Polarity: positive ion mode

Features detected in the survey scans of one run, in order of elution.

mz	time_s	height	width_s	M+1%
618.604	931	2.0e1	4	-
402.820	931	9.1e0	4	-
527.537	932	1.5e1	3	-
633.617	932	9.1e0	6	-
576.556	932	3.9e1	6	-
165.994	932	3.6e1	5	-
101.010	932	3.0e1	10	-
546.495	932	2.1e1	4	-
591.561	932	1.7e1	4	-
100.958	932	1.5e1	6	-
154.964	932	1.2e1	6	-
466.403	932	8.1e0	3	-
112.087	932	7.1e0	6	-
512.516	933	2.4e1	3	-
561.524	933	1.7e1	5	-
587.530	933	1.5e1	4	-
532.482	933	1.4e1	6	-
240.890	933	1.3e1	6	-
149.025	933	1.2e1	6	-
564.552	933	3.0e1	5	-
604.574	933	2.8e1	4	-
631.606	933	1.6e1	5	-
185.988	933	1.0e1	4	-
182.001	933	4.9e0	5	-
484.484	934	1.7e1	7	-
611.620	934	1.4e1	6	-
241.892	935	2.3e1	4	-
618.601	935	2.2e1	5	-
512.525	935	2.2e1	6	-
113.966	935	1.5e1	5	-
117.960	935	1.1e1	4	-
643.640	935	9.1e0	4	-
157.081	935	7.1e0	4	-
180.978	935	6.1e0	6	-
245.887	935	3.5e1	3	-
534.513	935	2.9e1	7	-
616.594	935	2.5e1	5	-
507.471	935	1.0e1	4	-
580.588	936	3.0e1	5	-
588.559	936	2.5e1	8	-
539.538	936	2.1e1	6	-
581.579	936	2.0e1	4	-
302.900	936	1.5e1	6	-
690.694	936	1.3e1	4	-
247.883	936	1.2e1	3	-
651.647	936	1.2e1	3	-
186.984	937	3.6e1	4	-
552.549	937	3.5e1	3	-
538.534	937	3.4e1	6	-
547.506	937	1.3e1	6	-
492.447	937	1.1e1	4	-
612.654	937	1.1e1	4	-
146.983	937	3.7e1	6	-
245.880	937	3.5e1	4	-
526.534	937	2.5e1	6	-
508.500	937	2.3e1	3	-
605.568	937	1.7e1	3	-
649.632	937	1.6e1	5	-
137.970	937	1.5e1	6	-
443.345	937	1.4e1	5	-
285.905	937	1.3e1	7	-
608.623	938	3.2e1	11	-
440.431	938	6.4e0	4	-
524.517	938	3.1e1	9	-
604.589	938	3.1e1	5	-
522.508	938	2.9e1	3	-
113.969	938	1.8e1	8	-
572.527	938	1.7e1	3	-
101.967	938	9.1e0	8	-
568.577	939	3.1e1	3	-
650.650	939	2.6e1	8	-
577.555	939	2.1e1	11	-
551.541	939	2.0e1	5	-
165.993	939	3.2e1	12	-
604.578	939	2.6e1	6	-
138.983	939	2.0e1	4	-
102.512	939	1.2e1	4	-
487.366	940	1.1e1	4	-
102.072	940	7.1e0	4	-
102.006	940	6.1e0	4	-
142.994	940	2.9e1	6	-
602.569	940	2.4e1	4	-
539.530	940	2.1e1	3	-
114.018	940	2.0e1	17	-
482.483	940	1.5e1	4	-
691.677	940	1.0e1	6	-
534.504	941	2.6e1	11	-
510.503	941	2.6e1	13	-
494.815	941	2.2e1	4	-
244.889	941	1.7e1	5	-
674.654	941	1.6e1	4	-
686.649	941	1.5e1	4	-
628.606	941	1.5e1	3	-
113.521	941	1.3e1	9	-
507.268	941	1.1e1	7	-
726.677	941	6.1e0	3	-
606.603	941	3.5e1	4	-
635.624	941	1.2e1	5	-
550.538	942	3.8e1	6	-
580.579	942	3.6e1	4	-
574.539	942	3.0e1	10	-
508.486	942	2.3e1	6	-
535.509	942	1.5e1	6	-
624.647	942	3.1e1	14	-
623.651	942	1.6e1	5	-
661.643	942	1.2e1	5	-
679.666	942	1.1e1	4	-
285.917	942	1.1e1	5	-
112.090	942	8.1e0	7	-
124.087	942	8.1e0	5	-
758.488	943	3.9e1	3	-
245.885	943	3.6e1	11	-
522.514	943	2.5e1	4	-
544.488	943	9.1e0	4	-
554.565	943	3.0e1	3	-
616.584	943	2.5e1	4	-
658.633	943	1.8e1	5	-
639.664	943	1.2e1	4	-
101.962	943	1.2e1	4	-
215.132	943	7.1e0	5	-
568.593	944	2.8e1	6	-
648.657	944	2.6e1	4	-
675.669	944	1.2e1	6	-
618.599	945	3.2e1	3	-
102.130	945	2.4e1	20	-
539.546	945	1.8e1	4	-
302.902	945	1.0e1	10	-
101.510	945	2.3e1	9	-
690.696	945	2.2e1	6	-
302.908	945	1.2e1	3	-
700.690	945	1.2e1	4	-
157.086	945	1.0e1	7	-
149.024	945	1.0e1	5	-
224.991	945	9.1e0	4	-
365.110	945	7.3e0	4	-
606.594	946	3.4e1	3	-
562.538	946	3.3e1	3	-
101.508	946	3.2e1	10	-
520.501	946	2.5e1	7	-
103.959	946	2.1e1	22	-
591.565	946	1.9e1	7	-
927.249	946	1.4e1	6	-
659.611	946	1.3e1	3	-
612.640	946	1.2e1	4	-
470.476	946	1.1e1	5	-
481.441	946	7.1e0	5	-
630.593	946	2.4e1	5	-
551.539	946	2.3e1	7	-
560.518	946	2.0e1	4	-
484.479	946	1.4e1	4	-
495.476	946	1.1e1	3	-
616.576	947	3.0e1	3	-
142.990	947	1.9e1	4	-
600.574	947	1.5e1	3	-
396.218	947	1.3e1	5	-
507.483	947	1.1e1	5	-
147.945	947	1.1e1	3	-
679.695	947	1.0e1	4	-
145.959	947	3.7e1	11	-
622.631	947	3.6e1	5	-
397.216	947	3.1e1	7	-
618.604	947	2.9e1	9	-
574.527	947	2.6e1	4	-
522.492	947	2.5e1	4	-
549.529	947	2.2e1	8	-
607.595	948	2.4e1	3	-
603.575	948	1.7e1	5	-
576.558	948	3.7e1	15	-
568.576	948	3.3e1	4	-
512.526	948	2.7e1	8	-
619.589	948	1.8e1	5	-
537.531	948	1.5e1	3	-
514.541	948	1.5e1	5	-
136.024	948	1.3e1	5	-
625.663	948	1.2e1	4	-
516.455	948	8.1e0	4	-
117.968	948	8.1e0	4	-
606.607	949	3.8e1	6	-
619.603	949	1.7e1	5	-
494.825	949	1.7e1	4	-
549.515	949	1.4e1	6	-
535.515	949	1.3e1	7	-
594.597	949	3.6e1	6	-
548.518	949	3.1e1	3	-
138.984	949	1.3e1	3	-
716.687	949	1.1e1	3	-
115.965	950	2.3e1	4	-
928.253	950	2.0e1	5	-
472.488	950	8.1e0	4	-
623.637	950	1.6e1	6	-
681.635	950	1.2e1	2	-
582.595	951	3.0e1	4	-
629.590	951	1.2e1	5	-
170.102	951	1.1e1	4	-
648.636	951	2.6e1	6	-
520.488	951	2.1e1	5	-
616.580	952	3.3e1	4	-
245.883	952	2.9e1	4	-
646.633	952	2.2e1	5	-
241.887	952	1.9e1	3	-
